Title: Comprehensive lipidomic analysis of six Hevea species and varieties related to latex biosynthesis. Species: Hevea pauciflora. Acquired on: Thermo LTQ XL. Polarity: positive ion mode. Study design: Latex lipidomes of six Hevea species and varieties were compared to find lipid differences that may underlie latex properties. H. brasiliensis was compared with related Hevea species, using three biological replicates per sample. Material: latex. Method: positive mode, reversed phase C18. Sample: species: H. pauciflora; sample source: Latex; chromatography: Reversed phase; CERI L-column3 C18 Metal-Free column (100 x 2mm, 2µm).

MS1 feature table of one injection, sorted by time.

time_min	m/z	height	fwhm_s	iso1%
15.88	679.5	5.5e4	16	52
15.88	724.5	1.5e4	14	46
16.08	1226.8	2.0e4	14	93
16.08	1254.8	1.6e4	14	100
16.35	696.5	1.9e4	18	41
16.38	736.5	2.7e4	19	45
16.43	1154.7	2.2e4	14	64
16.43	1182.8	1.5e4	14	67
16.55	1138.8	3.8e4	15	79
16.55	1166.8	2.9e4	15	72
16.69	355.3	6.2e4	21	20
16.69	327.3	3.2e4	21	24
16.69	521.4	3.1e4	16	33
16.83	1208.8	2.2e4	16	89
16.83	1236.8	1.4e4	16	92
16.96	638.6	4.0e4	20	48
17.03	681.5	4.1e4	17	50
17.03	668.6	1.6e4	17	51
17.10	1210.8	3.7e4	21	-
17.10	609.3	2.3e4	17	37
17.10	427.3	2.1e4	21	-
17.10	1226.8	2.1e4	17	75
17.10	497.4	1.7e4	17	-
17.10	1254.8	1.1e4	17	100
17.17	812.6	1.4e4	16	-
17.17	371.1	1.0e4	242	-
17.24	1231.7	3.5e4	12	116
17.30	1210.8	3.4e5	12	81
17.30	1238.8	2.1e5	16	83
17.30	1215.8	3.6e4	16	70
17.56	965.6	1.1e4	18	-
17.75	764.6	1.4e5	20	44
17.75	724.6	8.4e4	20	45
17.75	742.6	4.7e4	20	43
17.75	562.5	3.5e4	20	36
17.75	780.5	2.8e4	20	43
17.75	544.5	1.1e4	18	-
17.75	580.5	1.1e4	20	32
17.81	601.5	1.3e4	28	40
17.95	586.4	4.3e4	14	41
